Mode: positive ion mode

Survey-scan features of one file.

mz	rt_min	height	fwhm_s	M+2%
563.548	15.90	2.9e1	5	-
513.532	15.90	1.7e1	5	-
511.506	15.90	1.6e1	5	-
679.698	15.90	1.6e1	5	-
620.609	15.91	5.2e1	3	-
616.578	15.91	3.6e1	7	-
639.658	15.91	2.2e1	6	-
656.606	15.91	2.1e1	6	-
480.452	15.91	1.5e1	4	-
666.684	15.91	3.2e1	3	-
539.543	15.91	2.9e1	4	-
520.491	15.91	2.6e1	9	-
673.643	15.91	2.0e1	4	-
170.099	15.91	1.2e1	7	-
608.613	15.92	5.8e1	15	-
113.017	15.92	3.9e1	13	-
642.589	15.92	2.3e1	8	-
492.461	15.92	2.0e1	3	-
494.470	15.92	1.8e1	7	-
559.504	15.92	1.6e1	5	-
560.518	15.93	3.8e1	3	-
644.619	15.93	3.6e1	23	-
141.992	15.93	3.3e1	5	-
100.013	15.93	3.2e1	11	-
575.530	15.93	2.6e1	6	-
597.640	15.93	1.6e1	6	-
142.996	15.93	1.5e1	4	-
301.157	15.93	1.2e1	5	-
564.549	15.94	6.3e1	10	-
630.612	15.94	3.9e1	10	-
140.998	15.94	3.6e1	6	-
529.249	15.94	2.4e1	4	-
101.010	15.94	2.2e1	3	-
138.980	15.94	1.5e1	4	-
443.338	15.94	1.5e1	3	-
522.507	15.95	4.4e1	17	-
574.532	15.95	4.0e1	3	-
586.532	15.95	2.8e1	5	-
498.510	15.95	2.3e1	4	-
600.549	15.95	2.2e1	3	-
532.492	15.95	2.0e1	3	-
149.029	15.95	1.3e1	7	-
554.572	15.96	5.6e1	16	-
648.638	15.96	4.1e1	6	-
508.485	15.96	2.6e1	5	-
523.504	15.96	2.6e1	15	-
145.963	15.96	2.6e1	7	-
663.666	15.96	2.6e1	10	-
633.626	15.96	1.9e1	6	-
615.569	15.96	1.8e1	6	-
507.476	15.96	1.6e1	6	-
581.589	15.97	3.7e1	11	-
675.677	15.97	1.4e1	5	-
146.984	15.97	3.5e1	27	-
686.675	15.97	2.4e1	7	-
661.641	15.97	2.3e1	9	-
560.527	15.98	2.7e1	5	-
927.246	15.98	1.5e1	7	-
184.989	15.99	6.2e1	19	-
539.542	15.99	3.0e1	8	-
676.670	15.99	2.9e1	7	-
600.407	15.99	2.8e1	3	-
576.551	16.00	5.6e1	5	-
228.201	16.00	5.2e1	4	-
596.619	16.00	3.8e1	4	-
672.645	16.00	2.4e1	6	-
650.656	16.01	4.7e1	20	-
646.636	16.01	4.1e1	10	-
635.633	16.01	2.9e1	11	-
471.260	16.01	2.8e1	3	-
704.700	16.01	2.6e1	6	-
525.521	16.01	2.1e1	5	-
115.965	16.01	1.5e1	10	-
275.280	16.02	3.4e1	4	-
512.527	16.02	3.1e1	3	-
642.605	16.02	3.0e1	8	-
600.548	16.02	2.2e1	8	-
561.527	16.02	1.7e1	5	-
568.583	16.02	5.7e1	16	-
604.583	16.02	5.5e1	10	-
311.944	16.02	5.0e1	3	-
349.274	16.02	4.2e1	3	-
141.001	16.02	3.7e1	3	-
574.530	16.02	3.5e1	3	-
223.994	16.02	2.6e1	15	-
637.651	16.02	2.4e1	5	-
182.192	16.02	1.9e1	7	-
678.690	16.03	2.9e1	6	-
623.631	16.03	2.9e1	4	-
591.578	16.03	2.5e1	7	-
626.607	16.03	2.2e1	4	-
556.593	16.03	2.1e1	5	-
142.991	16.03	1.4e1	4	-
105.958	16.03	1.3e1	3	-
700.673	16.04	2.1e1	5	-
337.279	16.04	1.5e1	3	-
634.630	16.05	5.1e1	32	-
664.670	16.05	4.1e1	6	-
638.661	16.05	3.8e1	9	-
662.662	16.05	3.7e1	11	-
